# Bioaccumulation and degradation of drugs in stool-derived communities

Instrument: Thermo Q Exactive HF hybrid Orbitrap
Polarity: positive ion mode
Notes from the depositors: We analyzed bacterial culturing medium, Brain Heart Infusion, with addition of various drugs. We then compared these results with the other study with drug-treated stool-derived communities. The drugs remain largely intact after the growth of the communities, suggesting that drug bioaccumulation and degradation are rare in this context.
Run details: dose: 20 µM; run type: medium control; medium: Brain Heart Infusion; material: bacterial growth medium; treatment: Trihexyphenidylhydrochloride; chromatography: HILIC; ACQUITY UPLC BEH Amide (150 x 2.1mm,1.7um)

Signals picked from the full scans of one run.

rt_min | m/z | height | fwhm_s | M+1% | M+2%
0.34 | 336.8026 | 3.0e6 | 2 | 12 | -
0.34 | 118.0653 | 2.9e6 | 4 | - | -
0.34 | 72.9376 | 1.9e6 | 2 | - | -
0.34 | 131.9743 | 1.9e6 | 3 | - | -
0.34 | 505.7492 | 1.8e6 | 2 | 21 | -
0.34 | 364.7974 | 1.5e6 | 2 | 15 | 104
0.34 | 313.1435 | 1.4e6 | 13 | - | -
0.34 | 145.9543 | 1.4e6 | 2 | - | -
0.34 | 307.8995 | 1.3e6 | 2 | - | -
0.34 | 407.8244 | 1.3e6 | 2 | - | -
0.34 | 128.9508 | 1.1e6 | 3 | - | -
0.34 | 357.8234 | 1.0e6 | 2 | - | -
0.34 | 291.8843 | 9.7e5 | 2 | - | -
0.34 | 129.9587 | 7.6e5 | 7 | - | -
0.34 | 130.9665 | 7.5e5 | 2 | - | -
0.34 | 360.8204 | 6.6e5 | 2 | - | -
0.34 | 98.9617 | 6.2e5 | 4 | - | -
0.34 | 309.8953 | 5.4e5 | 2 | - | -
0.34 | 114.9565 | 4.6e5 | 1 | - | -
0.34 | 112.9561 | 4.4e5 | 2 | - | -
0.34 | 108.5177 | 4.4e5 | 2 | - | -
0.34 | 341.9237 | 4.0e5 | 4 | - | -
0.34 | 96.9616 | 3.9e5 | 5 | - | -
0.34 | 437.8140 | 3.8e5 | 2 | - | -
0.34 | 71.9714 | 3.7e5 | 2 | - | -
0.34 | 98.9695 | 3.6e5 | 2 | - | -
0.34 | 282.8833 | 3.3e5 | 1 | - | -
0.34 | 118.9675 | 3.2e5 | 2 | - | -
0.35 | 326.9201 | 3.3e6 | 3 | - | -
0.35 | 140.9958 | 2.9e6 | 5 | - | -
0.35 | 166.0975 | 1.9e6 | 3 | - | -
0.35 | 405.8241 | 1.8e6 | 2 | - | -
0.35 | 107.0705 | 1.2e6 | 12 | - | -
0.35 | 142.9912 | 1.2e6 | 5 | - | -
0.35 | 332.9108 | 1.2e6 | 3 | - | -
0.35 | 327.9180 | 1.2e6 | 2 | - | -
0.35 | 161.9697 | 1.0e6 | 2 | - | -
0.35 | 433.8192 | 9.3e5 | 2 | - | -
0.35 | 125.9723 | 7.3e5 | 2 | - | -
0.35 | 318.8864 | 6.1e5 | 3 | - | -
0.35 | 377.8292 | 4.6e5 | 2 | - | -
0.35 | 177.9797 | 4.5e5 | 3 | - | -
0.35 | 403.8290 | 4.4e5 | 2 | - | -
0.35 | 313.9285 | 4.4e5 | 3 | - | -
0.35 | 218.1539 | 4.2e5 | 5 | - | -
0.35 | 197.0009 | 3.9e5 | 3 | - | -
0.35 | 163.9650 | 3.8e5 | 3 | - | -
0.35 | 538.7231 | 3.6e5 | 2 | - | -
0.35 | 160.9644 | 3.3e5 | 3 | - | -
0.35 | 136.0216 | 3.3e5 | 5 | - | -
0.36 | 125.0711 | 1.9e6 | 3 | - | -
0.36 | 536.1656 | 1.2e6 | 1 | - | -
0.36 | 692.3454 | 1.1e6 | 1 | 42 | 48
0.36 | 680.4807 | 8.4e5 | 2 | 37 | -
0.36 | 708.5115 | 5.7e5 | 2 | - | -
0.36 | 663.4536 | 5.3e5 | 2 | - | -
0.36 | 279.1592 | 7.6e5 | 3 | - | -
0.36 | 448.2903 | 6.1e5 | 2 | - | -
0.36 | 107.5175 | 5.3e5 | 4 | - | -
0.36 | 355.8762 | 5.2e5 | 3 | - | -
0.36 | 327.0081 | 5.1e5 | 4 | - | -
0.36 | 654.3321 | 4.9e5 | 2 | - | -
0.36 | 207.1241 | 4.6e5 | 4 | - | -
0.36 | 135.1016 | 3.2e5 | 3 | - | -
0.37 | 111.0205 | 2.6e6 | 6 | - | -
0.37 | 403.2327 | 1.4e6 | 2 | 25 | -
0.37 | 488.1940 | 1.2e6 | 2 | - | -
0.37 | 400.8452 | 7.1e5 | 3 | - | -
0.37 | 490.1913 | 7.0e5 | 2 | - | -
0.37 | 475.3109 | 4.8e5 | 2 | - | -
0.37 | 209.9459 | 4.2e5 | 5 | - | -
0.37 | 196.0481 | 3.8e5 | 5 | - | -
0.37 | 419.3154 | 3.6e5 | 2 | - | -
0.37 | 302.9158 | 3.5e5 | 2 | - | -
0.38 | 222.1699 | 2.4e6 | 2 | - | -
0.38 | 358.2012 | 1.1e6 | 2 | - | -
0.38 | 605.3916 | 1.0e6 | 2 | - | -
0.38 | 219.1955 | 7.2e5 | 2 | - | -
0.38 | 236.2219 | 6.3e5 | 2 | - | -
0.38 | 294.2064 | 3.9e5 | 2 | - | -
0.38 | 477.3643 | 3.9e5 | 2 | - | -
0.38 | 177.1121 | 3.5e6 | 2 | - | -
0.38 | 351.2352 | 3.1e6 | 2 | 23 | -
0.38 | 338.3418 | 1.6e6 | 2 | - | -
0.38 | 194.1386 | 1.2e6 | 2 | - | -
0.38 | 158.1539 | 6.0e5 | 4 | - | -
0.38 | 220.1696 | 5.6e5 | 2 | - | -
0.38 | 384.3471 | 4.8e5 | 4 | - | -
0.38 | 585.4005 | 4.3e5 | 1 | - | -
0.38 | 399.2229 | 3.3e5 | 2 | - | -
0.39 | 179.1543 | 2.4e6 | 2 | - | -
0.39 | 213.1387 | 1.7e6 | 2 | - | -
0.39 | 239.1278 | 1.0e6 | 3 | - | -
0.39 | 393.2197 | 4.6e5 | 2 | - | -
0.39 | 191.1641 | 4.2e5 | 3 | - | -
0.39 | 421.2510 | 4.2e5 | 3 | - | -
0.39 | 220.1331 | 3.2e5 | 2 | - | -
0.40 | 331.2843 | 3.7e6 | 3 | 22 | -
0.40 | 559.1654 | 3.3e6 | 2 | 31 | 18
0.40 | 600.1921 | 3.1e6 | 2 | 34 | 27
0.40 | 130.0500 | 3.0e6 | 2 | - | -
0.40 | 172.9564 | 2.9e6 | 2 | - | -
0.40 | 426.2303 | 2.4e6 | 2 | - | -
0.40 | 217.1071 | 2.3e6 | 2 | - | -
0.40 | 454.2617 | 2.2e6 | 2 | 24 | -
0.40 | 359.3157 | 2.1e6 | 2 | - | -
0.40 | 472.2359 | 1.9e6 | 2 | - | -
0.40 | 500.2671 | 1.5e6 | 2 | - | -
0.40 | 592.3899 | 1.5e6 | 2 | - | -
0.40 | 248.1477 | 1.5e6 | 2 | 28 | -
0.40 | 94.0655 | 1.2e6 | 3 | - | -
0.40 | 174.9534 | 1.1e6 | 2 | - | -
0.40 | 175.1190 | 1.1e6 | 7 | - | -
0.40 | 178.1227 | 1.0e6 | 2 | - | -
0.40 | 313.2737 | 1.0e6 | 2 | - | -
0.40 | 147.1128 | 9.2e5 | 6 | - | -
0.40 | 165.1388 | 7.1e5 | 2 | - | -
0.40 | 213.9829 | 6.9e5 | 2 | - | -
0.40 | 163.0754 | 6.2e5 | 2 | - | -
0.40 | 199.9753 | 6.0e5 | 2 | - | -
0.40 | 557.1701 | 5.8e5 | 2 | - | -
0.40 | 131.9299 | 5.0e5 | 1 | - | -
0.40 | 341.3050 | 3.8e5 | 2 | - | -
0.40 | 531.1340 | 3.9e6 | 2 | 28 | -
0.40 | 355.2844 | 3.8e6 | 2 | - | -
0.40 | 572.1607 | 3.4e6 | 2 | 31 | 30
0.40 | 234.1323 | 2.8e6 | 2 | 26 | -
0.40 | 222.1853 | 1.9e6 | 2 | - | -
0.40 | 250.1648 | 1.7e6 | 2 | - | -
0.40 | 135.0918 | 1.6e6 | 2 | - | -
0.40 | 348.3109 | 1.4e6 | 2 | - | -
0.40 | 169.9773 | 9.7e5 | 7 | - | -
0.40 | 151.1230 | 9.2e5 | 2 | - | -
0.40 | 188.0005 | 9.2e5 | 2 | - | -
0.40 | 64.0163 | 8.8e5 | 2 | - | -
0.40 | 376.3421 | 6.5e5 | 2 | - | -
0.40 | 529.1389 | 6.2e5 | 2 | - | -
0.40 | 181.0144 | 4.7e5 | 4 | - | -
0.40 | 570.1651 | 4.6e5 | 2 | - | -
0.41 | 119.0857 | 3.8e6 | 1 | - | -
0.41 | 345.2638 | 3.7e6 | 2 | - | -
0.41 | 373.2949 | 3.1e6 | 2 | - | -
0.41 | 395.2770 | 2.9e6 | 1 | - | -
0.41 | 224.0117 | 2.5e6 | 6 | - | -
0.41 | 226.0121 | 1.3e6 | 6 | - | -
0.41 | 224.1128 | 1.2e6 | 2 | - | -
0.41 | 150.0914 | 1.1e6 | 2 | - | -
0.41 | 164.1071 | 1.1e6 | 2 | - | -
0.41 | 135.0805 | 1.0e6 | 2 | - | -
0.41 | 306.2180 | 9.6e5 | 2 | - | -
0.41 | 262.0742 | 9.5e5 | 2 | - | -
0.41 | 207.1593 | 9.5e5 | 2 | - | -
0.41 | 228.0074 | 6.1e5 | 5 | - | -
0.42 | 387.1927 | 2.2e6 | 1 | - | -
0.42 | 229.1336 | 1.5e6 | 2 | - | -
0.42 | 146.0600 | 1.3e6 | 1 | - | -
0.42 | 267.1707 | 1.2e6 | 3 | - | -
0.42 | 218.1175 | 9.9e5 | 2 | - | -
0.42 | 194.1176 | 8.9e5 | 3 | - | -
0.42 | 236.1281 | 8.8e5 | 3 | - | -
0.42 | 186.1489 | 6.3e5 | 3 | - | -
0.42 | 105.0702 | 5.6e5 | 2 | - | -
0.42 | 97.0651 | 5.4e5 | 3 | - | -
0.42 | 131.1066 | 5.3e5 | 2 | - | -
0.42 | 243.1489 | 5.1e5 | 2 | - | -
0.42 | 222.1126 | 4.6e5 | 2 | - | -
0.42 | 185.9832 | 4.0e5 | 6 | - | -
0.42 | 172.1331 | 3.6e5 | 2 | - | -
0.42 | 193.1699 | 4.3e6 | 1 | - | -
0.42 | 207.1855 | 3.3e6 | 2 | - | -
0.42 | 303.7260 | 3.1e6 | 1 | - | -
0.42 | 227.1753 | 2.9e6 | 2 | - | -
0.42 | 300.7802 | 2.8e6 | 1 | - | -
0.42 | 138.0914 | 2.8e6 | 2 | - | -
0.42 | 181.1334 | 2.6e6 | 2 | - | -
0.42 | 181.9883 | 2.4e6 | 7 | - | -
0.42 | 368.1263 | 2.3e6 | 2 | - | -
0.42 | 223.9884 | 1.8e6 | 7 | - | -
0.42 | 195.1492 | 1.5e6 | 2 | - | -
0.42 | 184.1333 | 1.3e6 | 2 | - | -
0.42 | 170.1175 | 1.2e6 | 2 | - | -
0.42 | 241.1696 | 1.2e6 | 2 | - | -
0.42 | 112.0181 | 1.2e6 | 2 | - | -
0.42 | 89.0600 | 1.2e6 | 3 | - | -
0.42 | 274.2742 | 1.1e6 | 2 | - | -
0.42 | 227.1544 | 1.1e6 | 2 | - | -
0.42 | 230.1175 | 1.1e6 | 2 | - | -
0.42 | 215.1178 | 1.0e6 | 2 | - | -
0.42 | 242.2840 | 9.9e5 | 1 | - | -
0.42 | 140.0707 | 9.0e5 | 4 | - | -
0.42 | 166.1227 | 8.9e5 | 3 | - | -
0.42 | 152.1070 | 8.9e5 | 3 | - | -
0.42 | 182.1176 | 8.8e5 | 5 | - | -
0.42 | 130.1590 | 8.4e5 | 2 | - | -
0.42 | 117.0912 | 8.3e5 | 2 | - | -
0.42 | 241.0968 | 8.3e5 | 2 | - | -
0.42 | 152.1280 | 7.9e5 | 3 | - | -
0.42 | 219.1128 | 7.9e5 | 3 | - | -
0.42 | 201.1022 | 6.6e5 | 2 | - | -
0.42 | 139.9987 | 6.5e5 | 7 | - | -
